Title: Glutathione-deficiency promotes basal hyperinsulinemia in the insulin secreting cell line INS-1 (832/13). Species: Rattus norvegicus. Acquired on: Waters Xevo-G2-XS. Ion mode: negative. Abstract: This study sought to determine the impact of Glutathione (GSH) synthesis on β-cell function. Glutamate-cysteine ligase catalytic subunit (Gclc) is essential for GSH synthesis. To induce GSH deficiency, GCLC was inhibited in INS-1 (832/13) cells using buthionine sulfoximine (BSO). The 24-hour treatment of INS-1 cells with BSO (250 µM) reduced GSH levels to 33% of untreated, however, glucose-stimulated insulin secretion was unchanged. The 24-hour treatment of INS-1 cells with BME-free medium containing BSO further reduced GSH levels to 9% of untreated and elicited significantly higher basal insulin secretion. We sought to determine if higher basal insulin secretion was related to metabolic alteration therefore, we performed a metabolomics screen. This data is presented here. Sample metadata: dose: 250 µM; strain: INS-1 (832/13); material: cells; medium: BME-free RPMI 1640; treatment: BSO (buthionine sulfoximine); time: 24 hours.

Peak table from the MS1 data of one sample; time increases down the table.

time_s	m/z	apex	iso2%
426	173.009	3.7e4	-
426	647.323	2.9e4	-
426	323.355	2.4e4	-
426	526.108	1.2e4	-
426	522.983	1.1e4	-
426	111.008	1.1e4	-
426	85.028	9.9e3	-
426	267.016	6.3e3	-
426	504.973	5.3e3	-
427	401.005	6.2e4	-
427	382.995	6.1e4	-
427	535.036	2.2e4	-
427	584.268	1.8e4	-
427	463.014	1.4e4	-
427	615.119	1.1e4	-
427	833.751	7.8e3	-
427	424.049	5.6e4	-
427	1169.549	4.7e4	17
427	365.120	2.3e4	-
427	133.014	1.2e4	-
427	395.129	7.1e3	-
427	426.044	5.8e3	-
427	146.045	5.3e3	-
427	294.082	7.1e4	-
427	308.099	2.7e4	-
427	538.155	1.1e4	-
427	132.029	9.7e3	-
427	136.963	9.3e3	-
427	237.090	8.6e3	-
427	191.018	8.2e3	-
427	569.105	4.9e3	-
427	115.002	4.8e3	-
428	604.059	5.1e4	-
428	487.099	1.8e4	-
428	389.051	1.7e4	-
428	480.972	1.6e4	-
428	619.073	1.2e4	-
428	416.025	7.3e3	-
428	622.069	6.5e3	-
428	547.122	4.9e3	-
